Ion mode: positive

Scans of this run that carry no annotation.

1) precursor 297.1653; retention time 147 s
strong (>30%): 297.167
medium (5-30%): 123.037 131.047 132.058 133.065 184.007 211.077 279.139 280.143 295.154

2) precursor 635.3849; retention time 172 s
strong (>30%): 89.061 133.085 177.113 635.389
medium (5-30%): 221.139 265.144 307.146 309.198 351.170 393.180

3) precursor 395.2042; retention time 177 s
strong (>30%): 395.204
medium (5-30%): 167.069 393.190
weak (<5%): 123.083 149.054 168.070 183.071 197.081 211.096 392.698

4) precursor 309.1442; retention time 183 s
strong (>30%): 291.134 309.145
medium (5-30%): 121.041 273.123 292.136 307.152
weak (<5%): 99.080 123.079 291.198

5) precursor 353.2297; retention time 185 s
strong (>30%): 353.230
medium (5-30%): 156.011 200.057 285.021 335.218 351.179 351.216
weak (<5%): 130.018 182.048 335.187

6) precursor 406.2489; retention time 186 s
strong (>30%): 89.060 102.068 133.086 155.099 177.113
medium (5-30%): 124.080 146.093 199.123 221.138 406.244

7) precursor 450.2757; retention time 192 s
strong (>30%): 89.059 133.085 155.098 177.112
medium (5-30%): 102.067 124.080 134.089 146.093 199.126 221.138

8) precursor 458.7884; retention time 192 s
strong (>30%): 89.061 133.086 177.113 199.126
medium (5-30%): 155.098 210.115 221.141 243.150 457.139 457.235

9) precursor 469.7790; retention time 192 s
strong (>30%): 89.060 461.265 467.260
medium (5-30%): 133.087 166.090 177.112 188.100 265.166 461.763 468.266

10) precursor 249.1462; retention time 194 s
strong (>30%): 249.146
medium (5-30%): 155.069 218.106
weak (<5%): 109.102 145.101 152.125 167.058 211.035 222.106 231.136

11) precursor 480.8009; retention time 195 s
strong (>30%): 89.060 133.085 155.099 166.090 177.112 188.106 221.139 479.252
medium (5-30%): 199.126 243.153

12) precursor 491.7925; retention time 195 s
strong (>30%): 89.061 133.086 166.088 177.114 188.103 210.113 221.135 480.803 483.279 491.787

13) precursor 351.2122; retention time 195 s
strong (>30%): 351.214
medium (5-30%): 235.093 333.203 349.197
weak (<5%): 123.081 268.069 291.147 293.139 297.168 349.163

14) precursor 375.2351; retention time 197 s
strong (>30%): 375.235
medium (5-30%): 155.107 312.148 373.218
weak (<5%): 81.069 151.031 161.096 205.117 206.102 357.197

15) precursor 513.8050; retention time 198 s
strong (>30%): 89.061 133.085 177.113 211.167 221.137 232.131 254.143 505.293 505.796 513.799

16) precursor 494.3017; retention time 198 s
strong (>30%): 89.060 133.085 177.112 199.126 221.139
medium (5-30%): 124.081 155.098 267.158 491.255 494.294

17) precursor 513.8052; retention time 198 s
strong (>30%): 89.060 133.088 177.112 188.101 211.171 502.808 505.290 511.284 511.323 513.799

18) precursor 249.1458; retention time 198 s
strong (>30%): 249.146
medium (5-30%): 92.058 107.048 135.113 147.054 178.061 179.033 194.129 196.132 238.060

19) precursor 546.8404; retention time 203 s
strong (>30%): 89.061 133.085 177.113 221.135 243.154 545.203 545.287
medium (5-30%): 166.089 188.101 210.120

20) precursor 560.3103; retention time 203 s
strong (>30%): 560.310
medium (5-30%): 89.060 133.087 181.048 549.329 549.823 557.299 557.800 557.831 558.323

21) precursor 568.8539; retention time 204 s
strong (>30%): 89.059 133.087 184.074 567.298
medium (5-30%): 166.090 177.112 188.103 210.114 221.135 243.153

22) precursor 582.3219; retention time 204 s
strong (>30%): 582.322
medium (5-30%): 89.058 184.074 188.101 210.114 571.830 579.314 579.842 580.294 580.344

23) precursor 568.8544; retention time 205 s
strong (>30%): 184.073
medium (5-30%): 86.099 89.059 133.087 166.093 177.113 199.126 565.306 566.310 567.314

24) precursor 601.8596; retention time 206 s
strong (>30%): 89.062 133.083 177.111 221.139 593.345 593.856 599.320 599.397 599.888 601.860

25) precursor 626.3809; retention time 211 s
strong (>30%): 623.032
medium (5-30%): 89.060 133.088 177.111 184.073 243.151 245.937 541.002 622.029 624.033

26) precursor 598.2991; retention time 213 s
strong (>30%): 184.073 598.299
medium (5-30%): 185.078 595.345
weak (<5%): 125.001 186.082 596.311

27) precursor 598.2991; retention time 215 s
strong (>30%): 184.073 598.297
medium (5-30%): 124.999 367.204 595.328 595.362 596.307
weak (<5%): 86.098 479.263 577.345

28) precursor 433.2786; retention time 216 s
strong (>30%): 433.276
medium (5-30%): 287.154 431.202
weak (<5%): 95.049 101.062 125.092 137.097 263.131 401.162 431.238

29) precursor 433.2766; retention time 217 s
strong (>30%): 433.276
medium (5-30%): 431.208 431.236
weak (<5%): 99.046 233.122 245.138 247.133 287.144 413.221 415.228

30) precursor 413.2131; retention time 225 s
strong (>30%): 413.216
medium (5-30%): 153.093 165.127 171.102 181.082 215.141 227.123 361.236 379.259 411.193

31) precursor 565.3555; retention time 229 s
strong (>30%): 565.357
medium (5-30%): 125.096 159.118 167.069 179.070 184.078 309.171 562.364 563.294 563.353

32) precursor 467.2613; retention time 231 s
strong (>30%): 251.126 465.241 465.279 467.258
medium (5-30%): 137.097 149.096 207.106 263.078 265.142 293.136

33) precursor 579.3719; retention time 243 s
strong (>30%): 577.335 579.365
medium (5-30%): 477.250 523.340 576.330 576.374
weak (<5%): 377.192 463.258 563.356 577.254

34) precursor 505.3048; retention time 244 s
strong (>30%): 503.237 503.298
medium (5-30%): 123.079 203.142 221.089 251.163 259.077 287.119 485.258 502.304

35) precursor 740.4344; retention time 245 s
strong (>30%): 184.071 740.437
medium (5-30%): 118.088 185.077 214.124 343.222 427.198 737.340 738.391 738.457

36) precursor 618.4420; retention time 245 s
strong (>30%): 245.936 246.921 247.931 393.967 477.989 540.006 558.018
medium (5-30%): 269.936 351.960 413.979

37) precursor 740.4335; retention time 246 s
strong (>30%): 184.074
medium (5-30%): 125.006 155.041 314.120 377.197 736.402 737.356 737.469 738.412 740.437

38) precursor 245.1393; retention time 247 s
strong (>30%): 107.087 139.120 145.064 155.018 165.083 171.099 188.107 190.119 217.125 235.177

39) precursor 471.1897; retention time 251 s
strong (>30%): 471.190
medium (5-30%): 227.061 227.129 245.068 263.083 301.096 453.224 469.230 469.273 469.346

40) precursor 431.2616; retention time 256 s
strong (>30%): 431.259
medium (5-30%): 125.094 429.229
weak (<5%): 143.106 232.181 395.267 399.237 415.231 429.190 429.258

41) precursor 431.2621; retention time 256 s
strong (>30%): 431.261
medium (5-30%): 227.126
weak (<5%): 125.093 162.088 229.143 359.252 377.272 415.231 429.203 429.235

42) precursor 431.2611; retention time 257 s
strong (>30%): 431.259
medium (5-30%): 227.125 395.287 411.236 429.207 429.238
weak (<5%): 125.095 167.087 350.247 415.227

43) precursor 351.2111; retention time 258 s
strong (>30%): 351.213
medium (5-30%): 333.219 349.199
weak (<5%): 174.133 207.141 218.052 235.137 249.232 263.214 335.242

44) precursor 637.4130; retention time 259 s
strong (>30%): 635.375 637.411
medium (5-30%): 217.074 280.150 406.191 427.237 634.358 634.403
weak (<5%): 155.106 351.206

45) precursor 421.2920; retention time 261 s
strong (>30%): 419.239 419.273 421.290
medium (5-30%): 81.069 153.089 159.118 243.162 245.072 387.266 404.245

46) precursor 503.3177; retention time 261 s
strong (>30%): 503.319
medium (5-30%): 245.142 483.275 501.279
weak (<5%): 99.045 125.098 143.109 233.124 401.237 485.285

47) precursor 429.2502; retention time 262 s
strong (>30%): 85.065 105.072 123.076 213.156 245.123 275.132 287.227 395.278 427.260 427.286

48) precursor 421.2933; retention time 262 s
strong (>30%): 421.291
medium (5-30%): 385.236 403.275 419.241 419.275
weak (<5%): 101.061 135.115 151.112 197.061 405.236

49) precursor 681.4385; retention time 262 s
strong (>30%): 681.436
medium (5-30%): 283.176 337.191 349.195 439.244 678.360 678.391 679.323 679.387 679.444

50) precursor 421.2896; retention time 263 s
strong (>30%): 419.240 419.272 421.289
medium (5-30%): 403.285
weak (<5%): 181.086 183.138 276.139 362.205 375.217 404.268

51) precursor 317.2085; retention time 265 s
strong (>30%): 317.210
medium (5-30%): 81.059 109.101 155.108 173.132 185.089 244.100 263.078 295.103 315.156

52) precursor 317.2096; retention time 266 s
strong (>30%): 317.208
medium (5-30%): 107.085 137.095 141.091 246.128 282.228 297.147 299.193 315.150
weak (<5%): 155.029

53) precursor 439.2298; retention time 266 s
strong (>30%): 437.254 439.228
medium (5-30%): 156.010 179.106 215.073 294.111 312.122 400.164 436.273 437.203

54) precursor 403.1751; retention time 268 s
strong (>30%): 179.068 401.231 403.172
medium (5-30%): 109.066 151.077 212.134 223.096 229.083 371.151 372.154

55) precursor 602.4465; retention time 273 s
strong (>30%): 117.090 125.097 227.126 377.889 425.152 599.329 600.242 600.363 602.445
medium (5-30%): 233.176

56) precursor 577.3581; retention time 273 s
strong (>30%): 575.320 577.350
medium (5-30%): 147.116 213.113 227.126 343.237 363.217 505.337 506.335 543.269

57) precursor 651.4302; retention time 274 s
strong (>30%): 651.432
medium (5-30%): 107.084 648.404 649.298 649.359
weak (<5%): 141.090 181.090 189.109 225.143 649.246

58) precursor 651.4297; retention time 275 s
strong (>30%): 651.427
medium (5-30%): 648.373 649.369
weak (<5%): 135.114 227.124 397.226 403.201 613.321 648.345 649.265

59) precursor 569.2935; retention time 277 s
strong (>30%): 569.292
medium (5-30%): 125.094 227.133 566.373 567.313
weak (<5%): 153.087 189.125 381.190 551.319 566.279

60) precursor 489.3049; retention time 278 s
strong (>30%): 489.302
weak (<5%): 133.103 135.074 147.116 164.114 219.139 325.137 469.348 487.273 487.304

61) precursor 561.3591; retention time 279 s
strong (>30%): 561.359
medium (5-30%): 227.128 355.211 361.243 541.301 559.318
weak (<5%): 143.107 369.222 399.204 543.332

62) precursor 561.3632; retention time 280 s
strong (>30%): 561.359
medium (5-30%): 447.277 559.282 559.326
weak (<5%): 129.089 165.128 192.107 227.126 265.144 373.224

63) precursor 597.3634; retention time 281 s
strong (>30%): 595.270 595.339 597.356
medium (5-30%): 101.058 125.095 211.131 293.168 407.189 423.200 594.373

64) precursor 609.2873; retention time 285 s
strong (>30%): 609.289
medium (5-30%): 606.330 607.277 607.315
weak (<5%): 209.078 423.198 435.198 571.331 606.374 607.405

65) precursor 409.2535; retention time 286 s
strong (>30%): 409.257
medium (5-30%): 99.041 121.035 143.108 177.156 209.056 217.125 407.197 407.238 407.746

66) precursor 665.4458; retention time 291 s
strong (>30%): 665.445
medium (5-30%): 663.343 663.392
weak (<5%): 245.141 334.208 335.224 351.211 383.212 415.227 662.386

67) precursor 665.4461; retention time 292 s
strong (>30%): 665.442
medium (5-30%): 627.262 663.345 663.391
weak (<5%): 165.089 182.126 246.073 267.125 377.192 662.396

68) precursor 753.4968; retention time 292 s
strong (>30%): 753.498
medium (5-30%): 184.078 751.425 751.474
weak (<5%): 107.088 333.204 467.252 472.329 546.312 552.365

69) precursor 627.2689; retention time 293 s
strong (>30%): 624.039 625.324 627.276
medium (5-30%): 125.099 213.112 245.070 263.081 290.928 455.226 457.175

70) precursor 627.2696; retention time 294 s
strong (>30%): 227.130 624.033 627.271
medium (5-30%): 213.117 439.158 440.177 453.184 624.309 625.316 625.350

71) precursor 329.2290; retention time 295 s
strong (>30%): 329.230
medium (5-30%): 91.055 95.085 128.060 147.120 155.105 179.151 193.125 293.212 310.174

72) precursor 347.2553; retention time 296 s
strong (>30%): 347.256
medium (5-30%): 125.097 127.111 165.088 167.104 170.115 180.075 200.163 246.075 345.213

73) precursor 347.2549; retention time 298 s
strong (>30%): 347.257
medium (5-30%): 79.054 97.103 105.077 137.138 195.057 233.186 250.852 306.169 345.721

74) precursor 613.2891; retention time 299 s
strong (>30%): 227.129 245.066 611.309 611.339 613.297
medium (5-30%): 175.129 423.201 425.186 579.323 610.323

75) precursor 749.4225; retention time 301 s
strong (>30%): 437.194 438.196
medium (5-30%): 184.071 747.394 747.458
weak (<5%): 335.211 368.241 432.203 439.203 451.278

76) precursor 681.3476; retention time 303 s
strong (>30%): 679.460 681.348
medium (5-30%): 81.071 193.116 245.134 437.212 493.241 678.396 679.334 679.408

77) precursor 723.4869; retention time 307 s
strong (>30%): 723.488
medium (5-30%): 184.074
weak (<5%): 397.219 409.222 410.222 533.315 720.328 720.396 721.378 721.422

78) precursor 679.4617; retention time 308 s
strong (>30%): 679.461
weak (<5%): 184.071 227.127 275.166 335.225 365.201 676.382 676.500 677.384

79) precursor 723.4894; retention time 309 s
strong (>30%): 723.485
medium (5-30%): 184.073 720.443 721.387 721.444
weak (<5%): 409.219 412.237 421.240 720.361 720.515

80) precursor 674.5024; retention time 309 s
strong (>30%): 117.089 175.133 227.131 671.367 674.504
medium (5-30%): 189.117 335.218 363.249 657.482 672.410

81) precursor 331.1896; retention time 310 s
strong (>30%): 331.188
medium (5-30%): 99.080 155.110 195.142 247.084 277.219 295.227
weak (<5%): 183.120 211.129 300.026

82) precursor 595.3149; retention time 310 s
strong (>30%): 592.365 593.331 595.310
medium (5-30%): 157.121 335.217 387.243 407.197 423.251 576.273 592.411

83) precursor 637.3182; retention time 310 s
strong (>30%): 335.219 635.343 635.377 637.318
medium (5-30%): 197.114 393.222 437.230 634.363 635.305 635.423

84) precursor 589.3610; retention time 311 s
strong (>30%): 227.127 401.254 553.344 554.341 555.315 571.348 572.351 587.328 587.383
medium (5-30%): 569.376

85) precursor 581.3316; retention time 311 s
strong (>30%): 579.309 579.347 581.329
medium (5-30%): 209.120 267.162 335.223 391.198 578.347 578.401 579.392

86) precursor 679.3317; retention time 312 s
strong (>30%): 677.379 679.333
medium (5-30%): 184.073 211.096 227.129 307.181 491.226 637.357 661.368 677.436

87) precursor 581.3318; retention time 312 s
strong (>30%): 579.343 581.324
medium (5-30%): 171.099 262.301 267.155 377.273 420.261 578.326 578.391 579.272

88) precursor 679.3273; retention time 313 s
strong (>30%): 677.443 679.329
medium (5-30%): 133.088 184.073 227.126 335.217 661.433 676.417 677.306 677.381

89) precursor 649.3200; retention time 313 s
strong (>30%): 649.319
medium (5-30%): 249.112 335.218 461.216 612.379 646.376 647.374
weak (<5%): 119.087 337.242 646.458

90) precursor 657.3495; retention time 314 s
strong (>30%): 227.129 397.220 415.236 469.244 470.242 639.331
medium (5-30%): 115.076 117.090 233.182 655.345

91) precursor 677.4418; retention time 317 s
strong (>30%): 677.441
medium (5-30%): 181.124 184.073 674.391 675.392
weak (<5%): 123.080 149.097 227.124 249.148 675.336

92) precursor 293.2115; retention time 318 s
strong (>30%): 293.208
medium (5-30%): 95.083 107.091 121.105 166.131 217.203 239.095 275.200 276.083 276.161

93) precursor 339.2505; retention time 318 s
strong (>30%): 339.252
medium (5-30%): 99.080 107.088 122.103 139.099 165.101 303.204 305.214 337.194 337.242

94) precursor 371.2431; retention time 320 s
strong (>30%): 371.241
medium (5-30%): 85.100 86.095 97.102 107.087 125.096 155.107 159.108 171.102 189.114

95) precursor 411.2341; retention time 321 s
strong (>30%): 411.236
medium (5-30%): 161.127 286.133
weak (<5%): 147.112 183.102 187.113 203.178 210.122 285.213 391.269

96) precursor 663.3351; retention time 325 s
strong (>30%): 663.335
medium (5-30%): 184.073 249.110 331.181 441.297 475.227 660.397 661.391
weak (<5%): 111.081 189.113

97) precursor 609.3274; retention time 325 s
strong (>30%): 609.324
medium (5-30%): 95.050 184.077 223.150 337.217 421.220 427.356 607.338
weak (<5%): 438.217 593.393

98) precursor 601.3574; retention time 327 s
strong (>30%): 189.113 227.128 397.223 413.260 583.349
medium (5-30%): 125.094 171.101 414.259 415.235 598.351

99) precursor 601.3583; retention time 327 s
strong (>30%): 227.129 397.223 413.252 415.236 583.355 599.347
medium (5-30%): 83.086 123.113 425.341 584.346

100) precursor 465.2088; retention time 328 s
strong (>30%): 385.290 386.298
medium (5-30%): 153.095 171.115 222.139 419.187 420.183 437.179 462.356 463.290

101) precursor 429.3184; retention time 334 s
strong (>30%): 429.317
medium (5-30%): 131.086 137.134 147.134 157.121 175.127 219.166 409.344 411.301 427.302

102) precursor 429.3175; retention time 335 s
strong (>30%): 429.318
medium (5-30%): 85.054 99.080 117.090 171.118 175.134 185.133 409.292 427.279 427.307

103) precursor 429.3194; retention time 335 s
strong (>30%): 429.319
medium (5-30%): 117.088 165.130 175.134 209.189 283.133 289.214 393.339 410.153 427.297

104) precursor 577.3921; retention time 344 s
strong (>30%): 577.393
medium (5-30%): 575.283
weak (<5%): 133.088 177.114 267.145 327.202 455.339 495.389 574.340 575.352

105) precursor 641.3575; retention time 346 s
strong (>30%): 561.400
medium (5-30%): 301.214 562.405 563.400 639.383
weak (<5%): 133.085 211.133 227.136 335.220 605.414

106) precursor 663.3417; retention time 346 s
strong (>30%): 663.341
medium (5-30%): 89.062 189.110 341.223 419.230 543.388 643.373 660.477 661.374
weak (<5%): 125.099

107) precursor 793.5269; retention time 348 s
strong (>30%): 793.532
medium (5-30%): 693.479 694.477 790.459 791.491
weak (<5%): 133.079 177.094 675.473 790.391 791.427

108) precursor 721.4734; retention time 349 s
strong (>30%): 721.470
medium (5-30%): 125.062 139.074 148.070 149.083 159.119 369.226 385.176 644.492 719.452

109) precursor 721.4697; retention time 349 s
strong (>30%): 721.470
medium (5-30%): 184.074 385.178 644.488 719.379 719.413 719.463
weak (<5%): 189.107 266.191 700.446

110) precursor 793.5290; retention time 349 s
strong (>30%): 793.532
medium (5-30%): 693.472 694.476 790.495
weak (<5%): 197.118 435.225 484.267 675.484 695.492 791.489

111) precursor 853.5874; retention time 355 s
strong (>30%): 853.586
weak (<5%): 184.070 251.168 433.195 497.278 513.333 849.625 850.499 850.639 851.539

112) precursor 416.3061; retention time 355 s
strong (>30%): 108.085 117.092 137.108 175.134 233.173
medium (5-30%): 87.047 99.081 117.067 169.036 398.292

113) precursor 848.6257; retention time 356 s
strong (>30%): 184.075 848.631
medium (5-30%): 117.090 133.088 175.134 227.124 233.178 415.235 511.341 831.609

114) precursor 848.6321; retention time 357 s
strong (>30%): 848.627
medium (5-30%): 106.052 117.091 175.130 177.117 184.070 511.263 513.311 831.600 845.527

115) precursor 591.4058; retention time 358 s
strong (>30%): 591.410
medium (5-30%): 589.365 589.416
weak (<5%): 83.048 89.059 105.070 293.204 401.212 588.364 588.415

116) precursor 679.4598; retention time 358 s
strong (>30%): 679.461
medium (5-30%): 80.054 184.072 341.211 359.222 385.177 677.418
weak (<5%): 171.118 491.316 557.301

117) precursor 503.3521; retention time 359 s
strong (>30%): 503.354
medium (5-30%): 133.085 177.110 415.183 433.194 451.208 501.321 501.373
weak (<5%): 89.060 265.166

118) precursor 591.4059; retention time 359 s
strong (>30%): 591.407
weak (<5%): 89.060 275.179 291.218 293.215 317.208 573.425 588.366 589.368 589.421
